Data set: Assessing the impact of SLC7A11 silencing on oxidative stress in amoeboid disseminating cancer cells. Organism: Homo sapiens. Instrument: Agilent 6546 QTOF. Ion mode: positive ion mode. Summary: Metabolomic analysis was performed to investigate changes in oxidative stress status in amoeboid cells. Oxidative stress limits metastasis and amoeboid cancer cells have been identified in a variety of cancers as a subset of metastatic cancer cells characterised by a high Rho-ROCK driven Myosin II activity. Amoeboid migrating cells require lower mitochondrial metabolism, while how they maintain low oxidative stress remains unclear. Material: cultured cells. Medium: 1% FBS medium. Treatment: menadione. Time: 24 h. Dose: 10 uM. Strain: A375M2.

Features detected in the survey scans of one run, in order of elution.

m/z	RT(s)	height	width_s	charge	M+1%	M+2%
299.217	1147	2.7e4	7	1	20	-
428.370	1147	8.6e3	10	-	-	-
530.283	1148	1.5e4	7	1	43	-
574.246	1148	8.1e3	7	1	57	-
491.358	1148	7.0e3	18	1	36	-
587.542	1148	5.5e3	22	-	-	-
351.175	1149	1.8e4	14	1	22	-
552.265	1149	1.8e4	7	1	42	-
513.339	1150	9.5e3	19	-	-	-
618.311	1150	8.4e3	7	1	41	-
400.390	1150	6.2e3	10	-	-	-
713.329	1150	5.4e3	14	-	-	-
439.226	1151	1.3e4	15	1	37	-
560.468	1151	5.9e3	11	-	-	-
831.565	1151	5.5e3	40	-	-	-
596.328	1151	5.3e3	6	-	-	-
556.367	1152	7.8e3	41	-	-	-
592.333	1152	5.1e3	10	1	44	-
465.242	1154	9.0e3	5	-	-	-
641.310	1155	2.7e4	15	1	38	-
319.222	1155	1.9e4	10	1	22	-
649.317	1155	5.1e3	8	-	-	-
497.218	1156	8.8e3	6	1	46	-
451.226	1157	1.8e4	6	1	29	-
444.400	1157	7.1e3	6	-	-	-
569.306	1158	9.6e3	6	1	37	-
843.362	1158	7.0e3	8	1	61	-
859.566	1158	5.5e3	6	1	67	-
381.144	1159	6.5e3	10	-	-	-
837.338	1159	6.4e3	6	1	55	-
717.428	1159	5.5e3	8	1	60	-
534.443	1159	5.3e3	26	-	-	-
241.120	1160	2.5e4	6	1	26	-
213.125	1160	2.1e4	6	1	22	-
273.146	1160	1.7e4	7	-	-	-
468.437	1160	1.2e4	4	-	-	-
305.172	1160	1.1e4	11	-	-	-
381.142	1160	6.9e3	10	-	-	-
157.100	1160	6.5e3	8	-	-	-
209.094	1161	2.1e4	6	1	16	-
